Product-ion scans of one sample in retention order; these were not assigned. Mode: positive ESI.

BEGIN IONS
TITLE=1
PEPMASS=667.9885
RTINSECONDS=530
117.0931 100
157.1047 24
157.1256 25
175.1363 41
186.1270 31
233.1771 27
365.1423 23
389.2572 55
447.3000 51
505.3439 67
563.3823 33
621.4262 37
665.4651 34
665.5115 45
END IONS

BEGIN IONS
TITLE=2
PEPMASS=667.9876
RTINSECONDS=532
115.0772 88
117.0938 61
175.1353 68
186.1270 46
311.3068 41
365.1404 60
389.2551 89
407.2066 35
447.2939 38
505.3443 61
563.3860 78
621.4256 46
631.1763 42
665.4992 100
END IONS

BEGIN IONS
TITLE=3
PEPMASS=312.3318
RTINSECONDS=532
88.0770 12
105.0354 13
149.0618 38
150.0672 2
310.3143 3
312.3317 100
END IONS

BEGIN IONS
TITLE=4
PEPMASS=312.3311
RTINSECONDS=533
88.0772 15
95.0488 2
105.0352 23
149.0619 70
150.0649 4
310.3154 5
312.3310 100
END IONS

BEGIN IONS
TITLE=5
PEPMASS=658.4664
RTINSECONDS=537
99.0800 4
115.0769 31
117.0897 6
133.0906 4
253.1424 4
305.1605 5
311.1866 4
388.2422 4
401.2172 4
445.2811 5
655.4446 100
655.9437 60
656.4427 36
656.9508 12
END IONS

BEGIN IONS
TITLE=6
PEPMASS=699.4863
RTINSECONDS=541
117.0924 4
157.1052 2
175.1347 2
184.0761 3
186.1274 1
233.1803 2
331.2148 1
389.2556 2
447.2987 4
505.3391 3
563.3857 2
621.4233 2
679.4656 1
699.4867 100
END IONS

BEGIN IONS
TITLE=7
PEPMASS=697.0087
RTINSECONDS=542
117.0929 32
157.1053 20
175.1343 25
186.1266 20
233.1776 19
313.2019 15
389.2556 25
447.2982 37
505.3407 43
563.3826 27
621.4272 19
693.4632 100
694.4688 91
695.4717 35
END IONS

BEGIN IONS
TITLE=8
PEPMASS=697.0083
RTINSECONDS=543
115.0769 25
117.0918 35
157.1053 23
175.1353 31
389.2556 36
447.2982 37
505.3413 48
506.3496 16
563.3857 28
621.4255 16
679.4689 26
693.4645 100
694.4666 81
695.4720 28
END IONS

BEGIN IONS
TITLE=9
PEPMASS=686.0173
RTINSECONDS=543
99.0812 36
115.0769 82
117.0922 100
175.1346 66
233.1784 31
313.2027 28
331.2114 20
389.2566 71
445.2851 27
447.2991 71
505.3385 56
563.3817 48
621.4289 40
679.4695 50
END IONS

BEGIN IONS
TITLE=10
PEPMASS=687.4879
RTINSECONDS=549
115.0766 43
117.0902 6
157.1228 6
175.1362 7
329.1989 5
369.2317 6
387.2351 7
561.3742 5
661.4585 5
684.4633 100
684.9634 71
685.4649 48
685.9680 14
687.4814 8
END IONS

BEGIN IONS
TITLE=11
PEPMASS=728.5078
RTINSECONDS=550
117.0913 4
157.1055 3
175.1364 3
184.0760 5
389.2561 4
447.2992 4
505.3417 3
563.3826 3
621.4229 2
679.4673 2
724.9786 11
725.4839 8
725.8452 2
728.5080 100
END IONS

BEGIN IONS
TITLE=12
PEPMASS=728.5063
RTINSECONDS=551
117.0921 4
157.1062 3
175.1347 4
184.0750 3
233.1789 2
389.2558 4
447.2957 3
505.3401 4
563.3808 3
621.4257 2
679.4714 3
724.9828 5
725.4776 5
728.5074 100
END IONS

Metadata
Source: Homo sapiens
MS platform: maXis
Preparation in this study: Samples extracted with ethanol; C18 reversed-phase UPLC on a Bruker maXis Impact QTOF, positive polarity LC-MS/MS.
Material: feces
Method: C18 RP-UPLC maXis Impact positive mode
Clinical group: healthy late preterm infant
Keywords: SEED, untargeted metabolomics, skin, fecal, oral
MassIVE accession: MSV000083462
